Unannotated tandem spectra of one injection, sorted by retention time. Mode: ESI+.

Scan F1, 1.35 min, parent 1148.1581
227.160 100
228.158 24
944.981 23
173.082 18
227.198 18
943.999 16
449.951 13
164.916 12
1044.569 12
107.968 12
569.202 12
726.611 11
965.978 11
801.244 9

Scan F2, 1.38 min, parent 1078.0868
157.083 100
760.402 19
243.862 19
222.079 18
1059.412 18
493.197 17
677.671 17
816.186 16
160.061 15
157.104 15
818.670 14
689.626 14
287.192 14
849.941 14

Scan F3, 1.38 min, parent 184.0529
159.968 100
141.956 51
84.963 31
97.969 29
124.045 28
152.089 27
111.057 26
177.976 26
180.018 26
113.965 26
99.114 24
125.987 24
132.966 24
163.113 24

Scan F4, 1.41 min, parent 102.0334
88.023 100
79.018 37
97.027 27
99.893 5

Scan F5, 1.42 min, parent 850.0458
808.008 100
702.902 41
543.953 30
320.919 29
221.102 26
442.970 26
451.945 22
563.964 21
306.964 21
614.979 20
227.000 19
373.989 19
381.084 19
411.940 19

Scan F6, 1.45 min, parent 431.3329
227.158 100
233.066 32
385.057 29
362.105 25
386.279 23
157.084 23
228.158 23
304.933 21
180.168 19
206.041 18
343.132 17
429.295 17
387.237 15
326.955 13

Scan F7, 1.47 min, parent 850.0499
808.004 100
850.041 77
809.000 59
746.140 45
216.951 45
451.965 41
225.938 39
245.934 39
622.287 39
291.939 38
227.153 37
584.976 37
228.909 36
371.965 36

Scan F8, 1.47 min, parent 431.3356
227.159 100
289.021 27
365.244 25
228.165 23
347.191 18
323.077 16
395.017 16
250.057 16
370.185 16
429.275 14
321.061 12
374.243 8
241.123 2

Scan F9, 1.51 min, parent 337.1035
337.103 100
131.074 39
319.286 27
242.969 26
161.066 23
314.131 23
293.197 23
227.198 21
290.138 18

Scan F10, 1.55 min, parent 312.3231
85.100 100
87.046 40
183.072 39
257.136 39
109.103 37
150.034 37
299.098 36
161.131 35
200.996 35
137.017 30
237.215 28
193.226 25
87.122 24
191.013 23

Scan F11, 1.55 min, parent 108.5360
96.007 100
87.006 51
91.949 31
89.958 26

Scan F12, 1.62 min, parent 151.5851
117.094 100
135.099 97
134.991 95
114.969 74
140.040 59
141.985 55
125.001 51
106.991 28

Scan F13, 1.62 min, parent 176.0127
158.006 100
106.991 44
176.014 31
97.011 29
128.955 25
155.048 24
125.003 23
159.970 23
130.014 18

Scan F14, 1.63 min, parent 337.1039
337.104 100
170.108 83
151.132 68
305.003 68
255.147 68
284.950 59
318.981 59
258.250 57
317.049 54
303.044 52
335.275 52
156.887 49
320.281 46
148.039 42

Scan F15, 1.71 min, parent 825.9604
825.964 100
183.917 61
500.478 60
335.905 57
590.007 57
263.910 56
227.162 56
336.047 56
693.944 56
563.851 49
604.001 48
725.342 44
245.903 42
821.996 41

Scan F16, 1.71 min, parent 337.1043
337.100 100
313.213 65
178.119 59
257.245 56
238.918 53
210.047 52
297.996 52
303.744 46
319.284 45
314.139 43
277.105 42
292.921 42
253.031 41
329.202 40

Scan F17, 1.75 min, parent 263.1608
139.038 100
121.028 58
140.040 48
232.069 41
191.120 36
212.146 36
93.050 33
116.889 32
219.059 25
256.964 4

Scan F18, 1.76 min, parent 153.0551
153.053 100
134.982 83
135.102 49
125.001 43
121.035 35
124.045 25

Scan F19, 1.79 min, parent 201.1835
179.102 100
99.084 89
116.078 86
131.104 82
119.083 78
178.018 78
103.073 72
107.954 69
117.091 69
133.062 62
95.088 57
159.079 47
101.952 39
159.968 38

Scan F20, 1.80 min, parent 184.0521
159.970 100
141.961 59
117.981 56
125.035 48
177.978 44
149.059 44
153.052 41
131.015 41
167.070 35
97.969 35
162.062 33
138.113 33
89.936 31
127.070 31

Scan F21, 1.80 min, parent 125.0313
101.033 100
100.028 53

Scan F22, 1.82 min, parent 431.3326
227.161 100
429.279 29
193.085 27
222.942 27
139.117 26
228.170 25
229.092 24
428.982 24
300.923 23
387.276 22
343.884 20
392.268 20
274.919 19
300.272 18

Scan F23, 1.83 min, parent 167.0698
144.962 100
124.083 35
148.982 31
149.057 30
139.040 28
87.043 26
151.010 25
105.959 21
84.959 21
149.076 12

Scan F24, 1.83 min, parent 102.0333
88.024 100
79.017 45
97.031 44

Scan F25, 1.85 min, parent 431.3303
227.158 100
228.167 61
262.033 39
151.891 39
385.061 39
122.027 33
378.887 33
353.266 31
373.047 31
344.016 28
395.270 27
383.140 24
388.047 24
354.055 18

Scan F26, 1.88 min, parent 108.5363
98.512 100
87.007 73
96.517 51
97.511 49
90.949 37
89.507 32
100.173 16

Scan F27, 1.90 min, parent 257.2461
257.247 100
239.139 81
149.006 66
111.076 58
125.095 55
231.013 47
240.998 46
191.065 38
205.163 31
229.092 14
86.981 5

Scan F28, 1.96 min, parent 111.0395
100.032 100
96.006 96
78.011 81
87.002 80
99.021 80
97.031 79
102.030 70

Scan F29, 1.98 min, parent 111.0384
99.014 100
87.003 53
109.041 52

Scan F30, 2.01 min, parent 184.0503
159.968 100
141.961 89
149.008 75
177.981 53
160.967 49
131.973 48
140.076 45
84.959 44
142.969 42
143.996 42
116.971 40
141.981 40
149.079 40
97.969 36

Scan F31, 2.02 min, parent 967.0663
922.011 100
506.003 29
247.930 24
335.111 22
724.924 22
789.996 22
485.895 21
621.558 20
548.925 20
608.062 19
341.241 19
771.764 19
441.043 18
808.678 17

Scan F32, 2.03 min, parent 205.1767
93.056 100
75.044 71
129.113 54
193.118 50
186.961 44
142.125 43
187.009 40
178.015 38
163.940 37
184.173 33

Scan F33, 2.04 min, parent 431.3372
227.160 100
207.095 69
416.264 68
302.138 60
172.886 58
415.244 51
414.158 49
165.095 43
232.924 43
403.151 39
228.157 38
149.028 37
388.211 36
411.153 33

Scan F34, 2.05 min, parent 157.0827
157.084 100
111.009 29
129.075 25
125.012 23

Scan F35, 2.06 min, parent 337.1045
337.104 100
319.190 41
151.093 32
216.904 27
128.957 26
285.037 25
293.006 23
299.019 17
301.078 10
324.096 3

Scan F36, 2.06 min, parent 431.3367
227.160 100
198.907 40
373.084 34
228.163 34
429.015 33
221.135 32
288.923 32
339.170 32
315.232 31
261.139 30
415.267 29
177.115 27
133.085 26
304.832 26

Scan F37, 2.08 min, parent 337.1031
337.102 100
178.119 45
149.088 43
293.142 40
314.138 31
335.140 31
173.092 31
221.975 31
287.081 30
150.976 27
300.954 25
261.281 25
290.141 25
200.016 24

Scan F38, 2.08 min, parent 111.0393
96.005 100
111.040 65
79.018 56
74.980 51
87.004 51
98.020 51
102.032 48
98.007 45
99.015 40
91.025 37

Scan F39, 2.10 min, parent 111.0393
99.012 100
88.022 89
87.004 85
96.011 47
100.018 47
89.025 41
98.876 34

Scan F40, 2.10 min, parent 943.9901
943.989 100
695.108 16
882.228 16
268.880 14
803.700 13
545.962 12
474.876 12
634.937 12
610.589 11
555.016 10
566.985 10
685.576 10
199.075 10
737.390 9

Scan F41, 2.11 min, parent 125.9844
97.005 100

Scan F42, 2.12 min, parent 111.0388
98.511 100
105.016 59
100.534 37
80.123 4
92.205 4

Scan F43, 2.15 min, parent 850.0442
808.005 100
540.509 56
291.979 46
549.368 44
850.048 43
278.026 42
700.138 42
319.929 41
635.950 39
847.919 39
535.184 38
675.971 38
676.021 36
247.934 35

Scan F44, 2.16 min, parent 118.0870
118.086 100
78.960 56

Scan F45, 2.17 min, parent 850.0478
808.003 100
451.961 26
227.159 23
617.620 20
655.988 19
248.921 17
801.118 17
670.996 16
501.234 16
523.007 15
368.973 15
437.103 15
459.996 15
420.962 15

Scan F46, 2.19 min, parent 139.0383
121.029 100
139.040 64
120.980 54
95.051 36
84.958 35
97.025 34
101.035 27
122.014 23
102.976 18
116.966 7

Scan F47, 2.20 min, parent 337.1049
337.102 100
242.096 27
281.167 26
309.134 21
225.165 21
151.093 20
150.063 18
332.152 18
229.089 18
236.102 18
212.903 17
291.127 17
315.154 17
313.153 16

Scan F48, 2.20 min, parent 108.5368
90.945 100
100.040 43
87.003 38
99.096 29
98.859 28
99.003 21
100.008 19

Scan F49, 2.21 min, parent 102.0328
88.027 100
97.028 97
79.019 56
87.991 49
82.022 46

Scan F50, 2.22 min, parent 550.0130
115.960 100
227.180 52
531.529 51
531.703 49
530.943 46
303.055 41
526.996 41
308.938 40
441.031 40
447.261 40
373.170 38
491.278 36
347.124 32
526.509 31

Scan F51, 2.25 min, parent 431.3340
227.166 100
272.816 57
415.252 47
351.989 44
225.016 43
228.167 42
373.032 42
275.120 38
248.043 37
259.834 36
223.031 35
260.029 34
321.065 33
177.112 29

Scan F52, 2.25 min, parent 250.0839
139.039 100
232.081 79
97.099 58
118.085 49
135.044 40
203.058 34
193.956 29
211.027 28
223.084 28
209.071 27
214.912 13
176.821 5

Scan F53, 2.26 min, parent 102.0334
79.018 100
88.023 95
97.027 86
97.013 46
100.030 46
90.862 35
99.989 11

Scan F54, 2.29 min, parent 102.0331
88.024 100
79.016 65
97.031 62
100.032 11

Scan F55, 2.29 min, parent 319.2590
140.104 100
273.217 94
160.131 87
233.121 41
100.118 37
279.115 37
187.096 37
274.223 36
306.762 30
293.146 29
207.047 28
239.133 26
279.347 26
319.263 26

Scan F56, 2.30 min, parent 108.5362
98.511 100
89.512 56
88.988 18
97.513 17

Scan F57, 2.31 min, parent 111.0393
97.025 100
104.117 100
105.014 99
99.013 93
87.001 92
109.039 67
99.887 40

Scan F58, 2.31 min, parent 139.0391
121.029 100
139.037 90
84.965 52
102.972 43
121.061 35
116.964 28
93.031 24
98.956 19
111.968 19

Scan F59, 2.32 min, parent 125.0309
125.032 100
101.529 66
106.940 52

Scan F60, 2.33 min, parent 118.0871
118.087 100
99.947 24

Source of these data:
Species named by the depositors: Homo sapiens
Mass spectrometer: maXis
Preparation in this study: Products extracted in 50:50 ethanol/water, dried, resuspended with internal standards (fluconazole, amitriptyline); UPLC C18 column, maXis Q-TOF, positive ESI, data-dependent MS/MS, m/z 80-2000.
Study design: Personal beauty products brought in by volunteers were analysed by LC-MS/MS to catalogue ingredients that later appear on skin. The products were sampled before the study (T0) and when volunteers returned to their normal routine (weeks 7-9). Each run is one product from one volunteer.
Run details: material: personal beauty product; method: UPLC-Q-TOF maXis positive mode
Title: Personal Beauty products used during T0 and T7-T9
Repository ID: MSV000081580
